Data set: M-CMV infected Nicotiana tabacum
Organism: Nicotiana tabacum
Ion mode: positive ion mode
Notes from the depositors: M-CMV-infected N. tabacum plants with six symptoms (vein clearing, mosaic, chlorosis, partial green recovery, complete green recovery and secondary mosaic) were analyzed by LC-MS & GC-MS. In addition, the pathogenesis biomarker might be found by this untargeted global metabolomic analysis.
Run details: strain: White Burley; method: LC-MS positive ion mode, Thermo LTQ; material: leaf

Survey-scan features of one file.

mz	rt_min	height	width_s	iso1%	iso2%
970.9	5.96	1.1e4	6	-	-
803.9	5.96	4.4e4	7	-	-
705.9	5.96	4.0e4	7	49	-
815.9	5.96	3.2e4	3	83	-
869.8	5.96	2.6e4	7	-	-
879.8	5.96	2.6e4	6	86	-
122.9	5.96	2.5e4	2	-	-
601.6	5.96	2.3e4	4	-	-
659.9	5.96	2.3e4	5	-	-
810.0	5.96	1.8e4	4	-	-
967.8	5.96	1.7e4	6	-	-
915.4	5.96	1.6e4	3	-	-
857.5	5.96	1.5e4	3	75	-
739.7	5.96	1.4e4	3	-	-
899.6	5.96	1.3e4	4	-	-
838.6	5.96	1.3e4	3	-	-
644.7	5.96	1.1e4	8	-	-
984.1	5.96	1.0e4	6	70	-
950.2	5.96	9.9e3	4	-	-
946.3	5.97	6.0e4	2	33	24
788.9	5.97	5.9e4	3	55	30
376.2	5.97	5.8e4	2	-	-
682.8	5.97	4.6e4	6	-	-
660.5	5.97	4.3e4	2	-	-
306.5	5.97	4.1e4	2	29	-
904.8	5.97	3.5e4	9	-	-
667.8	5.97	3.1e4	5	43	-
742.6	5.97	2.7e4	11	-	-
567.4	5.97	2.2e4	1	-	-
722.7	5.97	2.0e4	3	-	-
703.7	5.97	1.9e4	2	-	-
369.4	5.97	1.8e4	2	-	-
932.7	5.97	1.8e4	8	-	-
835.7	5.97	1.8e4	7	-	-
623.6	5.97	1.6e4	3	-	-
854.2	5.97	1.4e4	3	-	-
239.3	5.97	1.3e4	21	-	-
544.2	5.97	1.3e4	2	-	-
945.0	5.97	1.3e4	10	-	-
730.7	5.97	1.2e4	5	66	-
724.7	5.97	1.1e4	3	-	-
953.7	5.97	1.1e4	4	-	-
634.6	5.97	1.1e4	6	-	-
896.5	5.97	1.1e4	6	-	-
693.8	5.98	5.0e4	4	48	-
865.3	5.98	4.9e4	5	49	22
687.9	5.98	4.8e4	2	-	-
768.5	5.98	2.8e4	2	-	-
764.5	5.98	2.0e4	5	-	-
846.6	5.98	1.2e4	4	-	-
972.0	5.98	1.2e4	2	-	-
885.1	5.98	1.1e4	4	-	-
683.8	5.99	3.9e4	6	55	-
956.4	5.99	3.3e4	3	65	-
870.9	5.99	2.1e4	15	-	-
531.5	5.99	1.5e4	2	-	-
288.5	5.99	1.0e4	2	-	-
390.6	6.00	4.7e4	4	-	-
310.5	6.00	4.1e4	2	27	-
344.5	6.00	1.2e4	4	-	-
726.7	6.00	1.0e4	5	-	-
935.6	6.01	4.8e4	7	-	-
491.5	6.01	1.1e4	5	52	-
865.9	6.01	2.6e4	7	-	-
371.4	6.01	1.4e4	3	-	-
593.5	6.01	1.2e4	3	-	-
393.5	6.02	3.8e4	3	-	-
671.4	6.02	1.4e4	3	-	-
696.8	6.03	2.0e4	4	-	-
908.0	6.03	2.7e4	3	-	-
449.3	6.04	5.3e4	2	18	-
769.8	6.04	5.2e4	3	-	-
915.1	6.04	2.6e4	6	-	-
516.7	6.04	2.1e4	4	44	-
938.6	6.04	2.0e4	3	-	-
744.5	6.04	1.9e4	6	-	-
876.5	6.04	1.6e4	3	-	-
814.6	6.04	1.5e4	4	-	-
443.5	6.04	1.5e4	3	-	-
838.8	6.04	1.3e4	3	-	-
544.6	6.04	1.2e4	2	-	-
659.4	6.05	2.6e4	2	-	-
790.9	6.05	2.4e4	4	-	-
674.4	6.05	1.8e4	4	-	-
217.0	6.05	1.8e4	2	-	-
698.7	6.05	1.4e4	5	-	-
712.9	6.05	1.1e4	4	-	-
567.4	6.05	1.1e4	2	-	-
677.7	6.05	1.0e4	7	-	-
765.2	6.05	2.8e4	4	-	-
897.0	6.05	1.9e4	4	-	-
309.4	6.05	1.7e4	4	-	-
287.0	6.05	1.4e4	2	-	-
731.7	6.05	1.1e4	4	-	-
211.2	6.05	1.1e4	4	-	-
193.0	6.05	1.1e4	5	-	-
734.8	6.05	1.1e4	5	-	-
518.4	6.06	3.4e4	2	-	-
923.3	6.06	3.2e4	2	-	-
585.7	6.06	3.1e4	3	-	-
781.3	6.06	2.7e4	3	-	-
976.8	6.06	1.9e4	5	-	-
697.8	6.06	1.9e4	5	-	-
973.5	6.06	1.9e4	2	-	-
982.7	6.06	1.6e4	3	-	-
892.6	6.06	1.6e4	2	-	-
822.6	6.06	1.6e4	7	-	-
779.7	6.06	1.5e4	2	-	-
638.4	6.06	1.1e4	3	-	-
855.8	6.07	2.4e4	5	-	-
942.7	6.07	1.8e4	4	-	-
686.3	6.07	1.7e4	4	-	-
900.8	6.07	1.4e4	5	-	-
991.5	6.07	1.4e4	2	-	-
192.4	6.07	1.4e4	2	-	-
523.6	6.07	1.3e4	2	-	-
928.2	6.07	1.3e4	2	-	-
461.8	6.07	1.3e4	7	-	-
231.1	6.07	1.3e4	2	-	-
656.5	6.07	1.1e4	4	-	-
463.4	6.07	1.0e4	3	-	-
881.0	6.07	5.6e4	4	84	-
358.5	6.07	5.1e4	2	-	-
835.8	6.07	4.0e4	4	-	-
961.8	6.07	3.8e4	2	65	-
818.5	6.07	3.4e4	2	65	-
905.8	6.07	3.1e4	14	-	-
846.0	6.07	2.8e4	2	-	-
832.8	6.07	2.2e4	5	-	-
820.8	6.07	2.1e4	4	-	-
983.8	6.07	2.0e4	2	70	-
767.8	6.07	2.0e4	4	68	-
833.7	6.07	2.0e4	6	-	-
989.7	6.07	2.0e4	3	54	-
929.0	6.07	1.9e4	5	-	-
648.0	6.07	1.9e4	6	-	-
894.8	6.07	1.7e4	4	-	-
654.1	6.07	1.7e4	2	-	-
724.3	6.07	1.5e4	2	-	-
668.7	6.07	1.4e4	2	-	-
662.7	6.07	1.4e4	4	-	-
207.2	6.07	1.3e4	3	-	-
712.5	6.07	1.3e4	5	-	-
746.1	6.07	1.3e4	4	-	-
946.6	6.07	1.0e4	7	-	-
850.0	6.08	5.7e4	3	52	-
880.1	6.08	4.5e4	8	-	-
209.3	6.08	3.9e4	2	-	-
203.1	6.08	3.9e4	3	-	-
935.1	6.08	3.2e4	2	-	-
930.9	6.08	3.1e4	3	-	-
747.7	6.08	3.1e4	3	-	-
688.9	6.08	2.8e4	3	-	-
674.7	6.08	2.7e4	5	42	-
955.9	6.08	2.6e4	3	67	-
867.8	6.08	2.5e4	2	51	-
592.9	6.08	2.4e4	2	-	-
336.5	6.08	2.4e4	3	-	-
839.9	6.08	2.4e4	5	-	-
950.8	6.08	2.4e4	5	-	-
977.8	6.08	2.3e4	5	82	-
949.5	6.08	2.2e4	4	-	-
831.7	6.08	2.2e4	6	-	-
824.7	6.08	2.1e4	3	-	-
920.8	6.08	2.0e4	5	87	-
610.6	6.08	2.0e4	2	-	-
653.8	6.08	1.9e4	4	-	-
841.8	6.08	1.9e4	7	-	-
648.7	6.08	1.7e4	3	-	-
894.0	6.08	1.7e4	3	-	-
685.2	6.08	1.7e4	2	-	-
206.3	6.08	1.6e4	3	-	-
650.6	6.08	1.6e4	6	-	-
750.0	6.08	1.5e4	3	-	-
992.9	6.08	1.5e4	3	-	-
641.0	6.08	1.5e4	8	-	-
692.7	6.08	1.3e4	3	-	-
443.2	6.08	1.3e4	3	-	-
749.3	6.08	1.3e4	4	-	-
82.9	6.08	1.3e4	2	-	-
579.7	6.08	1.2e4	3	-	-
691.7	6.08	1.2e4	15	-	-
535.6	6.08	1.1e4	4	-	-
182.0	6.08	1.0e4	5	-	-
733.0	6.08	9.9e3	3	-	-
937.8	6.09	6.1e4	3	75	-
915.7	6.09	5.6e4	4	56	-
862.9	6.09	4.4e4	3	-	-
795.7	6.09	4.4e4	3	-	-
863.9	6.09	4.2e4	3	-	-
721.3	6.09	4.1e4	2	-	-
766.1	6.09	4.1e4	4	-	-
865.0	6.09	4.0e4	2	-	-
703.5	6.09	3.9e4	3	-	-
778.9	6.09	3.6e4	4	56	-
615.5	6.09	3.6e4	4	29	-
614.5	6.09	3.5e4	4	-	-
817.7	6.09	3.1e4	6	-	-
859.7	6.09	3.0e4	4	-	-
208.2	6.09	2.9e4	2	-	-
858.7	6.09	2.9e4	2	-	-
852.8	6.09	2.8e4	3	-	-
857.8	6.09	2.8e4	2	-	-
901.7	6.09	2.7e4	3	-	-
893.3	6.09	2.6e4	3	-	-
847.8	6.09	2.6e4	4	-	-
709.9	6.09	2.6e4	3	-	-
353.5	6.09	2.5e4	2	-	-
933.6	6.09	2.4e4	5	-	-
912.8	6.09	2.4e4	5	-	-
866.9	6.09	2.3e4	3	-	-
719.9	6.09	2.2e4	2	-	-
591.7	6.09	2.2e4	2	-	-
873.8	6.09	2.2e4	3	-	-
823.7	6.09	2.1e4	6	-	-
830.8	6.09	2.1e4	3	-	-
660.4	6.09	2.0e4	5	-	-
870.9	6.09	2.0e4	5	-	-
665.7	6.09	2.0e4	4	-	-
745.7	6.09	2.0e4	5	-	-
399.5	6.09	2.0e4	5	-	-
947.6	6.09	2.0e4	3	-	-
974.9	6.09	1.9e4	3	84	-
711.1	6.09	1.9e4	3	-	-
728.5	6.09	1.9e4	6	68	-
657.8	6.09	1.8e4	3	-	-
993.7	6.09	1.7e4	4	61	-
627.9	6.09	1.7e4	3	-	-
899.7	6.09	1.7e4	3	-	-
723.9	6.09	1.7e4	4	-	-
854.7	6.09	1.6e4	7	-	-
760.1	6.09	1.6e4	5	-	-
485.2	6.09	1.6e4	2	-	-
727.1	6.09	1.6e4	3	-	-
324.4	6.09	1.5e4	1	-	-
658.9	6.09	1.5e4	3	-	-
402.5	6.09	1.4e4	2	-	-
995.8	6.09	1.3e4	3	-	-
425.6	6.09	1.3e4	5	-	-
739.8	6.09	1.2e4	2	-	-
234.1	6.09	1.2e4	6	-	-
719.1	6.09	1.2e4	3	-	-
577.7	6.09	1.1e4	5	-	-
104.9	6.09	1.1e4	9	-	-
532.4	6.10	5.3e4	2	35	-
537.7	6.10	5.2e4	3	46	15
721.8	6.10	4.4e4	3	38	-
903.9	6.10	4.4e4	5	-	-
917.7	6.10	3.9e4	3	61	-
834.6	6.10	3.9e4	15	-	-
785.7	6.10	3.8e4	4	78	-
759.8	6.10	3.3e4	4	60	-
930.1	6.10	3.3e4	6	-	-
761.9	6.10	3.1e4	3	-	-
766.7	6.10	3.0e4	5	-	-
696.3	6.10	2.9e4	3	-	-
836.8	6.10	2.7e4	5	60	-
617.8	6.10	2.7e4	5	65	-
856.4	6.10	2.6e4	4	-	-
605.8	6.10	2.5e4	3	62	-
895.3	6.10	2.4e4	5	-	-
861.9	6.10	2.2e4	4	-	-
821.8	6.10	2.0e4	5	-	-
972.7	6.10	1.9e4	3	-	-
764.1	6.10	1.9e4	4	-	-
509.7	6.10	1.9e4	2	-	-
655.1	6.10	1.8e4	4	-	-
751.8	6.10	1.8e4	4	-	-
661.6	6.10	1.6e4	5	-	-
645.7	6.10	1.5e4	5	-	-
944.7	6.10	1.5e4	5	-	-
636.7	6.10	1.5e4	5	-	-
750.9	6.10	1.4e4	5	-	-
652.4	6.10	1.4e4	3	-	-
900.1	6.10	1.3e4	5	-	-
624.8	6.10	1.2e4	3	-	-
988.9	6.10	1.1e4	3	-	-
581.6	6.10	1.0e4	3	-	-
694.9	6.10	2.9e4	5	-	-
633.8	6.10	2.8e4	4	54	-
913.8	6.10	2.6e4	3	-	-
426.3	6.10	2.6e4	3	-	-
408.8	6.10	2.6e4	3	-	-
843.8	6.10	2.3e4	3	81	-
890.7	6.10	2.0e4	5	-	-
407.5	6.10	1.7e4	5	-	-
986.9	6.10	1.1e4	2	-	-
829.1	6.11	3.9e4	2	-	-
459.3	6.11	2.9e4	2	41	-
687.4	6.11	2.3e4	2	-	-
746.7	6.11	1.8e4	5	-	-
717.5	6.11	1.4e4	4	-	-
897.7	6.11	1.3e4	7	-	-
574.6	6.11	1.1e4	5	-	-
620.9	6.12	5.8e4	4	-	-
882.5	6.12	4.8e4	3	47	-
265.1	6.12	4.5e4	2	-	-
621.8	6.12	4.3e4	3	-	-
433.5	6.12	3.7e4	3	-	-
864.5	6.12	3.3e4	5	-	-
623.7	6.12	3.2e4	2	-	-
853.8	6.12	3.2e4	6	-	-
794.8	6.12	3.0e4	5	-	-
153.2	6.12	2.6e4	2	-	-
863.4	6.12	2.6e4	3	-	-
874.6	6.12	2.6e4	2	-	-
297.3	6.12	2.2e4	3	-	-
440.3	6.12	1.9e4	3	-	-
671.8	6.12	1.5e4	6	-	-
625.6	6.12	1.4e4	4	-	-
369.6	6.12	1.1e4	5	-	-
434.9	6.12	1.1e4	4	-	-
911.8	6.12	3.4e4	9	-	-
884.4	6.12	2.2e4	5	-	-
823.0	6.12	2.0e4	3	-	-
944.1	6.12	1.7e4	2	-	-
624.3	6.12	1.7e4	2	-	-
691.0	6.12	1.5e4	4	-	-
974.4	6.13	2.2e4	4	-	-
557.0	6.13	1.7e4	3	-	-
558.1	6.13	1.3e4	3	-	-
686.8	6.13	1.2e4	3	-	-
441.5	6.13	1.1e4	4	-	-
482.5	6.13	1.0e4	2	-	-
879.7	6.14	3.0e4	3	-	-
818.9	6.14	2.5e4	2	-	-
766.3	6.14	1.9e4	3	-	-
743.8	6.14	1.9e4	6	-	-
793.8	6.14	1.8e4	10	-	-
756.6	6.14	1.5e4	4	-	-
392.4	6.14	1.2e4	3	-	-
628.5	6.15	3.9e4	5	49	-
716.6	6.15	3.0e4	3	39	26
911.1	6.15	2.5e4	2	-	-
871.6	6.15	2.0e4	4	-	-
518.4	6.15	1.3e4	2	-	-
586.3	6.16	4.9e4	3	33	-
982.3	6.16	3.8e4	6	61	-
980.2	6.16	2.6e4	13	-	-
918.8	6.16	2.2e4	9	82	-
902.8	6.16	2.1e4	8	-	-
795.8	6.16	1.9e4	4	-	-
568.7	6.16	1.7e4	2	54	-
870.8	6.16	1.6e4	8	-	-
754.6	6.16	1.4e4	4	-	-
950.3	6.16	1.4e4	5	-	-
822.1	6.16	1.4e4	4	-	-
192.2	6.16	1.3e4	10	-	-
679.8	6.16	1.2e4	3	-	-
952.7	6.16	1.2e4	10	-	-
943.7	6.16	1.2e4	11	-	-
973.6	6.16	1.2e4	3	-	-
567.7	6.16	1.1e4	5	-	-
990.8	6.16	1.1e4	4	-	-
551.7	6.16	5.0e4	2	40	22
903.9	6.16	3.8e4	3	-	-
629.6	6.16	2.8e4	4	-	-
862.8	6.16	2.2e4	10	83	-
878.8	6.16	2.0e4	9	-	-
963.6	6.16	2.0e4	7	-	-
792.8	6.16	1.9e4	7	-	-
627.9	6.16	1.9e4	6	-	-
899.7	6.16	1.6e4	4	-	-
938.5	6.16	1.4e4	4	-	-
855.7	6.16	1.4e4	4	-	-
324.4	6.16	1.4e4	3	-	-
944.8	6.16	1.4e4	3	-	-
838.6	6.16	1.3e4	7	-	-
652.6	6.16	1.2e4	5	-	-
685.6	6.16	1.2e4	11	-	-
860.7	6.16	1.2e4	9	-	-
820.7	6.16	1.1e4	8	-	-
757.7	6.16	1.1e4	8	-	-
987.8	6.17	4.3e4	3	55	-
882.2	6.17	3.9e4	3	-	-
981.3	6.17	3.6e4	9	-	-
916.8	6.17	1.9e4	5	-	-
915.1	6.17	1.8e4	5	-	-
865.7	6.17	1.6e4	9	79	-
444.4	6.17	1.1e4	4	-	-
896.6	6.17	1.1e4	3	-	-
192.8	6.18	1.2e4	3	-	-
949.2	6.18	1.0e4	3	-	-
635.6	6.19	3.7e4	5	-	-
962.6	6.19	3.5e4	4	-	-
909.7	6.19	2.3e4	7	-	-
698.3	6.19	2.1e4	5	-	-
805.9	6.19	1.7e4	5	-	-
898.6	6.19	1.7e4	9	-	-
947.9	6.19	1.4e4	7	-	-
536.3	6.19	1.4e4	11	-	-
733.7	6.19	1.3e4	4	-	-
986.4	6.19	1.2e4	4	-	-
955.1	6.19	1.1e4	4	-	-
688.5	6.20	3.3e4	8	42	-
693.7	6.20	2.4e4	3	-	-
390.4	6.20	1.7e4	3	-	-
837.6	6.20	1.7e4	9	-	-
941.7	6.20	1.1e4	10	-	-
892.2	6.20	1.0e4	3	-	-
